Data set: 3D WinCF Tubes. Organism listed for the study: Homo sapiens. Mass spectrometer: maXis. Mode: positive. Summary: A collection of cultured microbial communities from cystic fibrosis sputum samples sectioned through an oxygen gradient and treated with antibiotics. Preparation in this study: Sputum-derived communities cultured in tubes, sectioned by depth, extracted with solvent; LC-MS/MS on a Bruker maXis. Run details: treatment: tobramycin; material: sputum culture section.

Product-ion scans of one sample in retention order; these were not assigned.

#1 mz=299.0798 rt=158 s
#ProductMz	Rel. Int.
97.022	106
102.083	66
112.082	72
112.107	66
113.967	108
129.098	62
132.064	94
136.057	1000
136.088	79
137.061	142
153.100	70
176.045	69
187.105	68
188.020	70
200.117	69
230.909	62
253.171	60
275.254	65

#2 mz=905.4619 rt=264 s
#ProductMz	Rel. Int.
213.084	236
230.110	207
298.177	314
326.171	1000
397.240	215
425.242	463
426.243	345
510.214	220
528.224	327
590.317	254
591.319	304
591.356	241
623.307	257
624.297	366
641.314	521
722.377	348
740.387	474
905.469	377

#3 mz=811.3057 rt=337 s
#ProductMz	Rel. Int.
46.906	135
85.081	199
184.074	135
207.110	108
213.155	199
234.037	127
289.267	113
290.913	118
307.192	156
327.923	111
411.750	127
425.138	1000
426.134	151
427.139	135
528.249	115
540.972	132
587.491	125
595.274	132

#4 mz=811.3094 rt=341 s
#ProductMz	Rel. Int.
104.095	78
127.095	92
134.998	111
168.037	94
184.072	135
280.051	79
365.882	94
425.136	1000
426.141	193
426.197	106
427.131	174
560.758	81
580.952	79
590.217	92
623.171	75
686.067	82
709.020	79
777.315	98

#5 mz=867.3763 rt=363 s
#ProductMz	Rel. Int.
98.861	65
126.019	74
153.125	77
177.055	72
184.072	125
266.909	71
297.151	71
306.034	65
333.015	79
351.330	68
409.169	70
437.193	102
452.771	75
453.168	1000
454.173	510
455.168	215
708.190	63
726.826	63

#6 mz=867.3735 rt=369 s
#ProductMz	Rel. Int.
453.168	1000
454.170	386
455.168	181

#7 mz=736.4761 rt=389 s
#ProductMz	Rel. Int.
184.070	251
185.066	47
282.281	54
322.272	66
323.152	71
331.085	55
335.152	46
336.004	50
392.191	64
435.180	73
437.193	1000
438.193	331
438.250	82
443.731	45
599.224	47
679.283	46
679.414	46
681.294	66

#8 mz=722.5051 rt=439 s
#ProductMz	Rel. Int.
89.053	203
121.061	172
133.094	143
166.094	158
176.051	138
184.071	1000
203.087	181
247.206	158
380.245	190
416.828	158
425.329	138
479.280	143
483.261	141
526.302	203
534.202	170
542.480	134
579.537	136
719.484	154

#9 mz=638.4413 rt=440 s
#ProductMz	Rel. Int.
80.940	108
86.090	102
165.096	109
177.105	87
184.071	1000
185.077	158
248.208	89
365.266	101
368.209	87
475.241	90
477.229	101
497.386	86
501.055	86
508.486	89
519.306	89
526.280	145
554.305	102
638.435	115

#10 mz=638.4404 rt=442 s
#ProductMz	Rel. Int.
87.036	93
178.123	83
184.071	1000
185.070	106
209.114	81
269.977	94
280.155	86
292.900	80
295.242	80
344.227	84
363.286	80
382.252	100
383.356	104
390.268	87
463.262	87
465.218	79
477.234	91
613.212	109

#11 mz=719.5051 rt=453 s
#ProductMz	Rel. Int.
133.081	123
155.089	109
184.069	1000
185.075	105
216.913	132
245.226	145
295.129	107
328.197	107
391.364	109
407.241	118
438.191	120
500.667	114
561.332	103
575.501	152
577.512	241
578.517	281
603.518	118
620.048	123

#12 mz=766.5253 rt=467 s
#ProductMz	Rel. Int.
124.996	165
184.069	1000
185.073	266
186.077	218
231.207	132
239.235	121
277.214	191
295.225	205
313.274	195
351.254	117
411.343	132
507.401	957
508.406	241
571.469	178
589.482	208
590.486	124
608.494	127
630.403	121
